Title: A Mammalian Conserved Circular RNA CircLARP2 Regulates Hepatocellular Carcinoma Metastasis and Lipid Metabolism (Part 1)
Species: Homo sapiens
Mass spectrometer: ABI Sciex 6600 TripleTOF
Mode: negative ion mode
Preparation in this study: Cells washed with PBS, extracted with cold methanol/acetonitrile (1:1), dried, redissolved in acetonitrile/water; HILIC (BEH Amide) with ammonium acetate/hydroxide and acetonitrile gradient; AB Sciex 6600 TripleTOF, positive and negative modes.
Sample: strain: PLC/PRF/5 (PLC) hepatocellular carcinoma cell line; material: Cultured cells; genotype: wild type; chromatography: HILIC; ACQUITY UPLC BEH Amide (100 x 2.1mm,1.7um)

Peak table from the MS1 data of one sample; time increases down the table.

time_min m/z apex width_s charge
14.15 680.623 1.0e6 7 1
14.15 666.293 2.9e5 7 -
14.15 888.726 2.2e5 8 -
14.15 1009.637 1.6e5 9 -
14.17 1479.302 8.5e5 5 1
14.17 1478.300 5.8e5 7 -
14.17 748.512 4.7e5 8 1
14.17 955.607 4.2e5 9 1
14.17 918.623 3.7e5 7 1
14.17 770.611 2.9e5 16 1
14.17 1288.215 2.8e5 6 1
14.17 908.659 1.7e5 8 1
14.17 221.155 1.3e5 76 -
14.17 491.361 1.2e5 29 -
14.17 716.527 1.1e5 43 -
14.18 1736.373 1.2e6 7 1
14.18 1622.378 1.1e6 5 1
14.18 780.585 7.8e5 7 1
14.18 711.638 4.0e5 5 -
14.18 705.618 3.1e5 7 1
14.18 1685.397 2.5e5 5 1
14.18 915.651 2.3e5 9 -
14.18 1753.360 1.9e5 7 -
14.18 1011.768 1.3e5 15 -
14.18 1024.602 1.2e5 7 -
14.20 986.651 9.4e5 9 1
14.20 895.702 5.5e5 6 1
14.20 878.670 3.6e5 8 1
14.20 938.599 3.3e5 6 1
14.20 1658.354 3.2e5 6 1
14.20 858.150 3.2e5 8 -
14.20 672.634 2.6e5 5 1
14.20 1662.339 2.0e5 6 1
14.20 708.613 1.9e5 9 -
14.20 697.620 1.6e5 5 -
14.20 946.656 1.4e5 9 -
14.20 979.763 1.0e5 10 -
14.20 245.984 9.6e4 19 -
14.22 970.671 7.6e5 7 1
14.22 940.652 5.5e5 10 1
14.22 1054.640 2.9e5 11 1
14.22 663.537 2.7e5 6 -
14.22 728.643 2.4e5 5 1
14.22 1728.347 1.4e5 6 -
14.22 735.634 1.3e5 16 -
14.22 951.614 1.3e5 7 -
14.22 217.791 1.3e5 10 -
14.23 914.648 4.5e5 10 -
14.23 1008.637 2.7e5 11 -
14.23 1076.621 2.0e5 10 1
14.23 916.651 1.9e5 10 -
14.23 948.712 1.5e5 7 -
14.23 1023.595 1.3e5 9 -
14.25 801.688 8.6e5 9 1
14.25 928.700 4.8e5 10 -
14.25 1100.748 4.2e5 7 1
14.25 1060.655 3.8e5 11 1
14.25 832.611 1.8e5 52 -
14.25 732.636 1.7e5 6 -
14.25 991.668 1.7e5 7 -
14.25 978.756 1.6e5 9 -
14.25 851.680 1.5e5 9 -
14.25 392.391 1.5e5 10 -
14.26 806.600 8.2e5 8 -
14.26 736.649 6.4e5 8 1
14.26 808.604 1.8e5 6 -
14.26 982.637 1.5e5 10 -
14.26 1168.735 1.4e5 6 -
14.28 997.686 5.4e5 8 1
14.28 774.530 5.0e5 8 1
14.28 698.633 5.0e5 8 1
14.28 1340.245 2.8e5 6 1
14.28 692.955 1.8e5 6 1
14.28 1059.658 1.5e5 6 -
14.28 996.677 1.4e5 13 -
14.28 1133.662 1.4e5 5 -
14.28 692.272 1.3e5 7 -
14.28 1127.643 1.2e5 7 1
14.28 652.627 1.1e5 6 -
14.30 898.695 5.4e5 13 1
14.30 791.540 2.9e5 6 1
14.30 1065.673 2.2e5 8 1
14.30 1330.218 2.1e5 5 1
14.30 828.599 1.4e5 5 -
14.30 726.544 1.3e5 7 -
14.30 781.511 1.2e5 7 1
14.30 919.670 1.0e5 9 -
14.32 1249.857 2.9e5 9 1
14.32 966.679 1.2e5 10 1
14.34 872.680 9.7e5 13 -
14.34 902.688 3.7e5 11 1
14.34 1064.665 1.0e5 11 -
14.36 1009.689 5.1e5 10 1
14.36 1203.853 1.3e5 8 1
14.37 941.701 1.2e6 11 1
14.37 1077.677 2.5e5 10 1
14.37 1003.671 1.2e5 11 1
14.37 1071.658 1.1e5 10 1
14.37 1145.663 1.1e5 10 1
14.37 931.666 1.0e5 10 1
14.39 986.760 7.0e5 18 1
14.39 960.747 5.1e5 9 1
14.39 660.633 1.3e5 6 -
14.39 1054.750 1.3e5 11 1
14.43 1276.819 8.6e5 7 1
14.43 1162.825 3.9e5 7 1
14.43 1198.803 3.2e5 7 1
14.43 1344.807 3.0e5 7 1
14.43 1412.793 1.1e5 7 1
14.43 230.956 1.1e5 58 -
14.43 1266.790 9.7e4 7 1
14.44 648.633 1.0e6 7 1
14.44 711.629 8.8e5 7 1
14.44 762.626 6.9e5 6 1
14.44 776.547 3.6e5 8 1
14.44 1012.779 3.2e5 11 1
14.44 808.619 3.0e5 7 1
14.44 738.665 1.8e5 16 1
14.46 884.724 1.6e5 7 1
14.46 1044.771 1.0e5 10 1
14.48 860.681 6.8e5 4 1
14.50 938.696 7.2e5 8 1
14.50 824.702 6.1e5 8 1
14.50 736.611 3.5e5 8 1
14.50 887.696 2.5e5 8 -
14.50 1006.684 2.2e5 6 1
14.50 750.530 1.7e5 8 1
14.50 662.614 1.5e5 7 -
14.51 622.617 6.4e5 8 1
14.51 916.665 2.1e5 11 1
14.51 782.601 1.9e5 7 1
14.51 984.648 1.0e5 10 1
14.53 874.693 1.2e6 10 1
14.53 926.695 7.2e5 7 -
14.53 812.702 6.6e5 7 1
14.53 942.681 3.1e5 8 1
14.53 994.684 2.7e5 6 -
14.53 840.653 1.2e5 8 1
14.53 990.722 1.2e5 10 1
14.53 1011.682 1.1e5 18 -
14.55 924.716 1.4e5 10 1
14.57 660.633 6.2e5 8 1
14.57 723.630 5.7e5 8 1
14.57 774.627 3.1e5 8 1
14.57 788.547 2.5e5 10 1
14.57 820.616 1.7e5 5 1
14.59 780.637 1.4e5 9 1
14.59 936.748 1.0e5 11 -
14.59 720.656 1.0e5 8 1
14.61 702.621 4.7e5 6 1
14.61 666.643 4.4e5 7 1
14.61 810.643 3.7e5 11 1
14.61 729.640 1.9e5 7 -
14.62 758.610 2.5e5 9 1
14.62 508.878 1.6e5 52 -
14.64 814.637 3.3e5 8 1
14.64 920.600 1.6e5 9 1
14.64 872.569 1.2e5 48 -
14.66 794.601 8.1e5 7 1
14.66 824.702 7.8e5 7 1
14.66 938.696 7.0e5 7 1
14.66 852.613 3.8e5 10 1
14.66 724.650 3.6e5 6 1
14.66 1006.683 2.7e5 7 1
14.66 779.540 2.1e5 9 1
14.66 1316.248 2.0e5 5 1
14.66 1306.217 1.9e5 6 1
14.66 719.635 1.6e5 7 1
14.66 696.647 1.5e5 11 -
14.66 769.511 1.3e5 6 1
14.66 714.545 1.2e5 7 1
14.66 902.735 1.1e5 8 1
14.66 888.701 1.1e5 6 -
14.66 680.938 9.6e4 6 -
14.66 816.599 9.3e4 5 -
14.68 860.678 7.1e5 7 1
14.68 762.531 5.4e5 7 1
14.68 662.613 3.3e5 7 1
14.70 1114.765 1.1e6 7 1
14.70 1000.772 1.1e6 7 1
14.70 664.628 6.3e5 10 1
14.70 710.634 5.4e5 7 1
14.70 1250.739 1.7e5 7 1
14.70 1104.736 1.2e5 7 1
14.70 1266.707 9.8e4 6 1
14.70 1318.727 9.5e4 7 1
14.70 1063.769 9.4e4 7 1
14.71 1182.752 4.7e5 7 1
14.71 1036.748 3.7e5 7 1
14.71 700.603 2.2e5 6 1
14.71 844.684 1.8e5 13 1
14.71 1068.759 1.4e5 7 1
14.71 1198.720 1.1e5 9 1
14.73 1010.710 4.6e5 11 1
14.73 1078.698 2.4e5 11 1
14.73 1146.686 1.1e5 10 1
14.73 1004.776 1.1e5 6 1
14.75 890.690 7.8e5 11 1
14.75 958.677 1.9e5 10 1
14.75 882.700 1.3e5 10 1
14.77 1210.847 1.2e5 8 1
14.79 933.696 9.8e4 12 1
14.79 787.645 9.6e4 14 1
14.80 669.571 9.1e5 7 1
14.80 659.542 4.3e5 8 1
14.80 1052.682 4.2e5 12 1
14.80 226.967 2.7e5 100 -
14.80 288.938 1.9e5 101 -
14.80 954.759 1.8e5 8 1
14.80 814.495 1.5e5 8 1
14.80 861.707 1.2e5 22 -
14.80 283.265 1.1e5 7 -
14.80 1114.654 9.5e4 10 1
14.82 984.694 9.7e5 11 1
14.82 1120.669 2.3e5 10 1
14.82 294.955 1.8e5 100 1
14.82 906.677 1.6e5 11 1
14.82 686.561 1.3e5 9 1
14.82 974.665 1.1e5 11 1
14.82 1188.658 1.1e5 13 -
14.82 858.686 1.1e5 36 -
14.82 1046.665 9.8e4 10 1
14.84 955.715 9.2e5 11 1
14.84 827.705 3.8e5 9 1
14.84 980.774 2.7e5 12 1
14.84 877.698 1.6e5 10 1
14.84 966.722 1.5e5 6 1
14.84 721.602 1.3e5 6 1
14.86 1023.702 4.5e5 10 1
14.86 1091.690 2.1e5 10 1
14.86 1085.674 1.2e5 9 1
14.86 852.653 1.1e5 9 1
14.86 1017.686 1.1e5 10 1
14.86 945.685 1.1e5 10 1
14.86 1159.679 1.1e5 11 1
14.91 983.785 3.3e5 10 1
14.91 1012.775 3.1e5 16 1
14.91 300.903 2.2e5 50 -
14.91 1051.773 1.0e5 10 1
14.93 1009.800 1.6e5 17 1
14.93 303.915 9.7e4 51 -
14.95 1038.794 1.2e5 16 1
14.95 862.696 1.0e5 15 1
14.95 254.918 9.3e4 48 -
14.97 668.615 3.8e5 8 1
14.97 238.932 2.8e5 48 -
14.97 439.890 1.2e5 47 -
14.97 288.954 1.1e5 95 -
14.98 310.932 1.1e6 101 -
14.98 854.669 4.0e5 9 1
14.98 306.920 3.7e5 47 -
14.98 922.657 1.2e5 9 1
15.00 672.611 3.5e5 6 1
15.00 1048.796 1.8e5 7 1
15.00 510.884 1.1e5 46 -
15.00 699.629 1.1e5 8 1
15.00 664.629 1.1e5 9 1
15.02 652.628 1.0e6 7 1
15.02 642.599 1.8e5 6 1
15.02 636.633 1.5e5 6 1
15.02 371.903 1.3e5 48 -
15.04 737.646 5.4e5 5 -
15.04 802.563 1.9e5 6 1
15.04 834.633 1.6e5 4 1
15.04 704.659 1.0e5 7 -
15.04 395.910 9.3e4 45 -
15.06 674.648 6.3e5 6 1
15.06 964.628 3.4e5 5 1
15.06 788.643 2.8e5 6 1
15.06 582.883 1.9e5 83 -
15.06 468.899 1.2e5 77 -
15.06 886.612 9.7e4 5 -
15.07 896.640 7.0e5 7 1
15.07 440.891 1.8e5 101 -
15.07 1032.614 1.8e5 8 1
15.07 336.943 1.2e5 70 -
15.07 1026.781 9.6e4 12 -
15.09 874.695 6.8e5 9 1
15.09 1011.765 2.6e5 10 -
15.09 901.713 1.8e5 16 -
15.09 576.866 1.3e5 73 -
15.09 1478.292 1.0e5 5 -
15.11 952.710 1.2e6 7 1
15.11 838.718 1.2e6 7 1
15.11 304.915 6.6e5 100 -
15.11 203.060 5.2e5 103 -
15.11 777.549 4.7e5 11 1
15.11 1020.699 4.4e5 7 1
15.11 362.942 1.9e5 99 -
15.11 878.665 1.7e5 8 -
15.11 752.598 1.4e5 10 1
15.11 1361.266 1.3e5 9 1
15.13 738.665 1.2e6 8 1
15.13 1334.248 1.1e6 8 1
15.13 694.306 5.9e5 9 1
15.13 793.555 5.6e5 10 1
15.13 733.648 4.6e5 7 1
15.13 1412.264 4.0e5 6 1
15.13 392.391 3.7e5 8 1
15.13 695.993 2.9e5 6 -
15.13 1481.256 2.1e5 5 -
15.13 778.597 1.8e5 6 -
15.13 1351.182 1.7e5 5 1
15.13 764.601 1.3e5 9 1
15.13 736.647 1.2e5 8 -
15.13 790.560 1.2e5 9 -
15.13 726.661 1.1e5 6 -
15.13 356.925 1.0e5 47 -
15.14 1534.363 1.5e5 6 1
15.14 414.891 1.5e5 69 -
15.14 217.113 1.3e5 34 -
15.14 1480.253 1.2e5 4 -
15.14 942.817 1.2e5 6 -
15.14 789.555 1.1e5 9 -
15.14 221.155 1.1e5 7 -
15.14 430.929 1.0e5 70 -
15.14 927.732 9.4e4 13 -
15.16 830.612 3.7e5 8 1
15.16 694.959 3.6e5 8 1
15.16 694.996 2.3e5 7 -
15.16 724.648 2.2e5 7 1
15.16 824.595 2.1e5 8 1
15.16 491.362 9.6e4 40 -
15.16 956.733 9.4e4 9 -
15.16 716.623 9.3e4 8 -
15.18 861.545 2.0e5 9 1
15.18 343.996 1.1e5 68 -
15.18 790.600 1.0e5 66 -
15.19 378.920 9.3e5 98 -
15.19 776.546 9.0e5 12 -
15.19 384.937 8.4e5 97 1
15.19 988.778 5.0e5 8 1
15.19 817.653 4.2e5 7 1
15.19 420.909 2.5e5 73 -
15.19 889.743 2.4e5 8 1
15.19 728.559 2.3e5 12 1
15.19 218.983 1.8e5 100 -
15.19 926.726 1.7e5 14 -
15.19 352.922 1.4e5 72 -
15.19 885.642 1.1e5 4 -
15.19 482.879 1.0e5 63 -
15.19 284.933 1.0e5 19 -
15.21 452.925 5.2e5 90 -
15.21 446.908 4.6e5 97 -
15.21 1014.794 4.4e5 11 1
15.21 520.912 2.8e5 92 -
15.21 900.711 2.4e5 13 -
15.21 488.896 2.2e5 56 -
15.21 588.900 1.9e5 28 -
15.21 332.923 1.8e5 48 -
15.21 783.526 1.7e5 13 1
15.21 400.911 1.5e5 45 -
15.21 333.940 1.5e5 45 -
15.21 264.936 1.4e5 99 -
15.21 504.868 1.3e5 74 -
15.21 1040.811 1.2e5 6 1
15.21 278.916 1.2e5 66 -
15.21 624.871 1.1e5 37 -
15.21 268.955 1.1e5 75 -
15.21 1056.765 1.1e5 8 1
15.21 370.888 1.1e5 42 -
15.23 514.895 2.8e5 98 -
15.23 682.638 2.1e5 6 1
15.23 372.903 2.1e5 99 -
15.23 556.884 1.6e5 23 -
15.23 510.884 1.5e5 28 -
15.23 650.871 1.2e5 49 -
15.23 394.893 1.1e5 97 -
15.23 395.910 1.0e5 32 -
15.25 938.763 4.6e5 9 1
15.25 368.891 2.2e5 47 -
15.25 436.879 1.3e5 97 -
15.25 872.568 1.0e5 49 -
15.25 240.929 9.6e4 45 -
15.25 478.868 9.4e4 32 -
15.26 710.626 3.7e5 6 -
15.26 1444.942 9.5e4 10 -
15.28 964.779 3.6e5 11 1
15.28 930.721 2.0e5 12 1
15.30 308.917 1.3e5 48 -
15.30 439.890 1.2e5 44 -
15.32 997.801 1.2e5 10 1
15.37 723.674 9.5e4 8 -
15.39 1317.893 2.7e5 11 1
15.39 232.915 1.8e5 48 -
15.39 442.896 1.7e5 44 -
15.39 898.740 1.1e5 6 1
15.39 1339.875 1.0e5 11 1
15.41 886.740 2.6e5 7 1
15.41 876.711 2.5e5 9 1
15.41 374.908 2.4e5 44 -
15.41 1394.924 2.1e5 17 -
15.41 823.636 1.2e5 8 -
15.41 791.566 9.4e4 8 -
15.43 1365.890 6.7e5 9 1
15.43 662.649 5.7e5 8 1
15.43 726.648 2.9e5 8 1
15.43 1433.877 2.1e5 11 1
15.43 777.646 1.7e5 8 1
15.43 1501.868 1.0e5 12 1
